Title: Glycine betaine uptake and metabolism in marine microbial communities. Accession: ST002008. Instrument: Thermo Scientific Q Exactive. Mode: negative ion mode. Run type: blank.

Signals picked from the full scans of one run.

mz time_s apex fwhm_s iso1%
73.028 5 5.0e5 3 -
96.969 5 4.6e5 9 -
72.992 5 4.5e5 9 -
82.953 5 4.3e5 4 -
115.003 5 4.3e5 14 -
96.008 5 4.3e5 22 -
140.046 5 2.6e5 7 -
84.950 5 1.8e5 4 -
83.000 5 5.8e4 4 -
125.023 5 5.7e4 4 -
118.917 7 3.7e5 7 -
178.843 7 3.3e5 6 -
63.991 7 1.7e5 4 -
112.985 7 1.4e5 20 -
147.067 8 7.4e5 7 -
85.028 8 3.5e5 48 -
87.008 8 3.5e5 14 -
74.024 8 2.8e5 30 -
88.003 8 2.3e5 23 -
73.016 8 2.1e5 7 -
100.003 8 1.8e5 8 -
169.051 8 1.6e5 7 -
89.023 8 1.4e5 11 -
146.072 9 3.9e5 7 -
114.019 9 2.6e5 10 -
336.328 9 2.5e5 13 -
193.050 9 2.1e5 58 -
196.062 9 1.8e5 6 -
311.169 9 1.7e5 32 -
185.083 9 1.7e5 7 -
164.082 9 1.6e5 7 -
87.019 9 1.5e5 26 -
280.265 9 1.1e5 7 -
60.870 10 5.6e5 10 -
117.018 10 5.1e5 21 -
210.059 11 6.9e5 19 -
73.028 11 4.4e5 50 -
112.998 12 3.5e5 13 -
61.027 12 2.9e5 17 -
256.847 12 2.4e5 13 -
92.049 12 1.9e5 41 -
80.011 12 1.2e5 7 -
99.008 12 1.1e5 8 -
61.003 13 4.6e5 7 -
228.089 13 2.5e5 13 -
98.024 15 5.4e5 77 -
157.012 15 1.7e5 17 -
184.007 16 5.4e5 12 -
91.021 16 3.8e5 20 -
177.078 18 7.6e5 4 -
134.072 18 7.5e5 4 -
172.062 18 7.3e5 4 -
107.024 18 6.8e5 4 -
146.071 18 6.4e5 7 -
135.067 18 6.0e5 6 -
198.078 18 6.0e5 5 -
96.056 18 5.7e5 7 -
149.046 18 5.6e5 4 -
161.083 18 5.6e5 4 -
225.089 18 5.2e5 7 -
99.019 18 5.1e5 7 -
162.078 18 5.1e5 5 -
160.062 18 4.9e5 4 -
174.078 18 4.9e5 6 -
187.062 18 4.9e5 6 -
108.056 18 4.8e5 5 -
184.062 18 4.6e5 5 -
67.029 18 4.3e5 7 -
200.094 18 4.3e5 11 -
202.073 18 4.2e5 12 -
190.073 18 3.7e5 11 -
173.046 18 3.7e5 5 -
216.089 18 3.6e5 6 -
161.046 18 3.5e5 8 -
84.019 18 2.9e5 6 -
183.067 18 2.5e5 21 -
125.035 18 2.4e5 6 -
185.083 18 2.4e5 7 -
158.046 18 2.3e5 6 -
119.060 18 2.2e5 23 -
164.082 18 2.2e5 7 -
138.910 18 2.2e5 62 -
63.999 18 2.0e5 5 -
243.100 18 1.9e5 7 -
188.093 18 1.9e5 5 -
174.067 18 1.8e5 18 -
133.040 18 1.8e5 10 -
113.035 18 1.6e5 6 -
158.072 18 1.6e5 7 -
156.056 18 1.5e5 9 -
60.957 19 3.4e5 12 -
144.056 20 4.0e5 11 -
100.039 21 4.5e5 58 -
154.087 21 1.8e5 13 -
128.034 21 1.5e5 30 -
118.932 21 1.1e5 7 -
60.967 22 4.4e5 6 -
228.078 23 2.0e5 9 -
61.027 24 3.0e5 28 -
129.091 24 1.6e5 31 -
